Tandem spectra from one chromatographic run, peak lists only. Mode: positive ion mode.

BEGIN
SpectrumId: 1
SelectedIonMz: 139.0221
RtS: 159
   ProductMz    INTENSITY
=========================
     56.9657          246
     76.9989           55
     79.0219           35
     86.0042          244
     95.0094          113
     97.9950           17
    107.0002          209
    107.9901           13
    108.9950           25
    116.0055         1000
    120.0017           22
    121.0397           11
    125.0107          120
END

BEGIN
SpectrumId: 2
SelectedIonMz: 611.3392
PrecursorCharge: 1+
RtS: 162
   ProductMz    INTENSITY
=========================
    135.0416           18
    161.0571          113
    177.0888           18
    195.0986          231
    219.0983           17
    245.1150           94
    261.1099           30
    273.1461           32
    277.1411           89
    279.1569           87
    295.1513           96
    307.1879           23
    345.1685           19
    361.1962           22
    377.1927           69
    379.2078          101
    382.4692           25
    395.2014           33
    479.2603           88
    577.3348           71
    579.3133           27
    611.3383         1000
END

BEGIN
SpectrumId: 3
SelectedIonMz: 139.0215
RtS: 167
   ProductMz    INTENSITY
=========================
     56.9656          200
     76.9988           42
     79.0217           21
     86.0040          181
     93.0703           13
     95.0092           98
     97.9948           15
    107.0001          141
    107.9899           14
    108.9948           13
    116.0053         1000
    120.0016           29
    125.0105          159
END

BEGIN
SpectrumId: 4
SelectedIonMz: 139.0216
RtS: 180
   ProductMz    INTENSITY
=========================
     56.9656          264
     57.0343           56
     69.0705           11
     76.9987           48
     79.0218           28
     79.0547           21
     83.0494           21
     86.0040          205
     93.0703           26
     95.0092           86
     95.0859           13
     97.9947           21
    107.0001          187
    107.9898           13
    108.9950           16
    113.9636           14
    116.0053         1000
    120.0015           29
    121.0397           12
    121.1010           19
    125.0105          146
END

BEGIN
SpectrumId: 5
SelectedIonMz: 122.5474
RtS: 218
   ProductMz    INTENSITY
=========================
     56.9657          313
     70.0133          143
     79.0185         1000
     81.0176           47
     88.0237          513
     97.0290           16
END

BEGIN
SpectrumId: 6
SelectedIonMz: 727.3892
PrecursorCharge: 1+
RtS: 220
   ProductMz    INTENSITY
=========================
     56.9654          851
    110.9751          158
    128.9852          187
    185.0469          129
    199.0632          268
    203.0572          152
    211.0629          301
    213.0781          129
    215.0573          146
    217.0732          292
    229.0733         1000
    231.0894          176
    241.0735          280
    247.0835          533
    253.0733          135
    255.0887          346
    257.0676          128
    259.0831          182
    265.0729          128
    271.0829          168
    273.0992          173
    283.0835          174
END

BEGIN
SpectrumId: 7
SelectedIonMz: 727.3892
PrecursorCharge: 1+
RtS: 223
   ProductMz    INTENSITY
=========================
     56.9653          736
    110.9749          163
    128.9851          315
    146.9957          214
    171.0314          166
    199.0629          213
    203.0579          170
    211.0620          240
    215.0578          162
    217.0733          332
    227.0578          130
    229.0732         1000
    231.0891          133
    241.0726          317
    247.0837          596
    253.0736          142
    255.0884          376
    257.0677          123
    259.0829          198
    271.0831          146
    273.0984          176
    283.0835          283
END

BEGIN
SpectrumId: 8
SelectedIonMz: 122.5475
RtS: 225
   ProductMz    INTENSITY
=========================
     56.9658          347
     70.0134          121
     79.0187         1000
     81.0177           39
     88.0238          657
     97.0290           25
END

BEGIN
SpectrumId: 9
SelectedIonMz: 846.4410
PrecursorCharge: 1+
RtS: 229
   ProductMz    INTENSITY
=========================
     69.0343           63
     83.0496           23
     91.0547           11
    107.0858           96
    111.0445           20
    119.0857         1000
    129.0545           37
    135.0804          343
    147.0654           28
    281.1373           48
    415.2111          424
    432.2378           23
END

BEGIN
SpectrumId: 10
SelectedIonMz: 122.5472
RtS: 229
   ProductMz    INTENSITY
=========================
     56.9657          324
     70.0133          138
     79.0185         1000
     81.0176           29
     88.0237          497
     97.0289           16
END

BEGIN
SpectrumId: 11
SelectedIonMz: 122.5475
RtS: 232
   ProductMz    INTENSITY
=========================
     56.9658          302
     70.0134          146
     79.0187         1000
     81.0178           34
     88.0239          477
     97.0291           13
END

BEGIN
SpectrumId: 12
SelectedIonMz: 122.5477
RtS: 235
   ProductMz    INTENSITY
=========================
     56.9659          325
     70.0136          116
     79.0188         1000
     81.0179           43
     88.0241          644
     97.0293           28
END

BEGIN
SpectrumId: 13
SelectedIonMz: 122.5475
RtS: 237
   ProductMz    INTENSITY
=========================
     56.9658          312
     70.0135          146
     79.0187         1000
     81.0178           33
     88.0239          471
     97.0292           13
END

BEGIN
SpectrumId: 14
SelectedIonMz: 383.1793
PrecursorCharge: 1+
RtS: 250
   ProductMz    INTENSITY
=========================
     69.0701           83
     81.0698          128
     93.0696          105
     95.0853          142
    107.0848           67
    109.0640           86
    109.1004          100
    111.0432          103
    122.9831           83
    123.0797           44
    135.1154           77
    147.1158           77
    169.0455          147
    181.1203           84
    183.1365          105
    223.2041           96
    279.1929          205
    319.2601          210
    329.2436          150
    347.2543         1000
    365.2649          174
    383.1799          867
END

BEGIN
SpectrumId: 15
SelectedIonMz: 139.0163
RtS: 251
   ProductMz    INTENSITY
=========================
     55.0547           64
     56.9425           28
     56.9652         1000
     57.0337           37
     67.0544           30
     69.0336           32
     69.0698           40
     72.9370           27
     79.0542           89
     81.0697           27
     83.0490          321
     86.0034           74
     93.0696          106
     95.0083           30
     97.0645           49
     97.9907           71
    106.9993           66
    113.9628           64
    116.0045          373
    121.0386           69
    125.0095           63
    131.9726           32
END

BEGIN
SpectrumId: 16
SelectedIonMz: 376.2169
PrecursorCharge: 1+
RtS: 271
   ProductMz    INTENSITY
=========================
     56.9657           37
    128.9862           11
    189.0067           19
    317.1794          260
    333.1756           17
    335.1536           92
    335.1898         1000
    353.2013          322
    358.2068           33
    371.2095           15
END

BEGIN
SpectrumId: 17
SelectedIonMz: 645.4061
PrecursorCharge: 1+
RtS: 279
   ProductMz    INTENSITY
=========================
     56.9658           19
    199.0643           23
    203.0588           18
    213.0805           26
    225.0788           21
    229.0754          177
    231.0905           61
    241.0751          117
    243.0914           52
    247.0861          155
    259.0859           68
    333.1740          428
    351.1848         1000
    367.1769           15
    369.1959          389
    374.2013           23
    392.2055           15
    505.2878           51
    517.2836           62
    569.2145           51
    627.3936           70
    645.4071          264
END

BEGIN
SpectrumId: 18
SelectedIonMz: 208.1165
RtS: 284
   ProductMz    INTENSITY
=========================
     56.9656           23
     84.9602         1000
    102.9705          149
    120.9810           35
    125.9862          145
    141.0570           12
    143.9966          265
    149.0598           12
    150.0621           13
    162.0070           45
    167.0128           11
    194.1070           11
END

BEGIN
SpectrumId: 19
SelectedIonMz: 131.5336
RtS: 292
   ProductMz    INTENSITY
=========================
     78.9995           38
     87.0048           13
     88.0049         1000
     97.0101          727
    100.0147           25
    106.0152           43
    111.0205           39
    115.9644          166
    116.9723           57
END

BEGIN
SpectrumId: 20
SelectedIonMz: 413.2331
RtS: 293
   ProductMz    INTENSITY
=========================
    158.0002           13
    171.0085           16
    192.1127           12
    213.0557           11
    253.0865          166
    283.0974         1000
    333.2289           13
    353.2011           16
    382.4133           15
    382.4562           26
    395.2266           20
    413.2327          428
END

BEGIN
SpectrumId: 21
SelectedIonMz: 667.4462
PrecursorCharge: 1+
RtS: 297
   ProductMz    INTENSITY
=========================
     56.9657          117
    199.0643          126
    201.0800           34
    203.0590           15
    211.0640          121
    213.0799           42
    217.0748          169
    217.1113           35
    219.0908           15
    229.0747         1000
    231.0900           29
    243.0901           74
    247.0851          691
    252.0903           32
    261.1005           58
    335.1889          344
    341.2004           30
    353.2000          816
    371.2107          244
    376.2161           33
    383.1734           63
    507.2979           41
END

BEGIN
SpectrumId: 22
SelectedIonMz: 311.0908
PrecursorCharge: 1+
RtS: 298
   ProductMz    INTENSITY
=========================
     81.0706           18
    116.9849          302
    131.0007          172
    134.9951           43
    143.0008           69
    144.9790           18
    145.0159           36
    154.9995           17
    158.9955          323
    161.0112           84
    162.9899           15
    173.0108          151
    174.9906          172
    177.0061           55
    189.0061           64
    229.0377           50
    247.0479         1000
    265.0585          639
    270.0639          637
    288.0736           51
    293.2104           20
    311.0886           16
END

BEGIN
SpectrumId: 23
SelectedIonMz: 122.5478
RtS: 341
   ProductMz    INTENSITY
=========================
     56.9659          307
     70.0136          127
     79.0188         1000
     81.0015           14
     81.0180          104
     88.0241          562
     97.0293           25
END

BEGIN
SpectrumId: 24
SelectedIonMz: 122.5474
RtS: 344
   ProductMz    INTENSITY
=========================
     56.9658          315
     65.9945           12
     70.0135          131
     79.0187         1000
     81.0179          141
     88.0239          577
     97.0292           27
END

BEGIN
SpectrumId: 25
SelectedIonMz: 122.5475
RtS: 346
   ProductMz    INTENSITY
=========================
     56.9658          323
     65.9945           14
     70.0134          125
     79.0187         1000
     81.0178          139
     88.0239          580
     97.0291           26
END

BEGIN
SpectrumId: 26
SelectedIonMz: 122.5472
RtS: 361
   ProductMz    INTENSITY
=========================
     56.9657          314
     63.0072           10
     65.9943           23
     70.0133          111
     79.0185         1000
     81.0176          257
     85.0184           10
     88.0237          643
     97.0288           29
END

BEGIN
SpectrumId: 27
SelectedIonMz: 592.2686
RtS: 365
   ProductMz    INTENSITY
=========================
    382.4285           14
    382.4695           15
    431.1844            9
    432.2297           10
    433.2396           45
    445.2020           14
    446.2052           13
    459.2177          393
    460.2260          148
    461.2308           64
    473.2346           10
    491.2440           17
    492.2546           10
    505.2275            9
    517.2256           31
    519.2426           57
    520.2477           10
    532.2488           39
    533.2548          261
    560.2402            8
    577.2458           19
    592.2681         1000
END

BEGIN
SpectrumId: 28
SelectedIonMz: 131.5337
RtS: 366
   ProductMz    INTENSITY
=========================
     78.9995           34
     87.0048           13
     88.0050         1000
     97.0102          903
    100.0147           30
    106.0153           61
    111.0207           45
    115.9645          183
    116.9724           62
END

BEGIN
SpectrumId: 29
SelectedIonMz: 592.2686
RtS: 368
   ProductMz    INTENSITY
=========================
     79.9031           32
    193.9760           34
    304.1514           35
    317.9106           37
    330.4091           34
    459.2157          347
    460.2241           70
    461.2375           41
    533.2534          297
    592.2664         1000
END

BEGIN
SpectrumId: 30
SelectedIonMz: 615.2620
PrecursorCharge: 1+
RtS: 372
   ProductMz    INTENSITY
=========================
     70.8936           14
     87.0933           14
     89.0607          102
    235.2936           17
    236.0584           17
    382.4183           29
    382.4621           73
    510.2039           65
    524.2211           25
    539.2454         1000
    552.9255           20
    615.2620          251
END

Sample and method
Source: Ficus exasperata
MS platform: Q Exactive
Method: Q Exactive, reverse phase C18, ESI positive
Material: leaves
Extract: ethyl acetate (100%)
Project: sdiv ecometabolomics toydataset
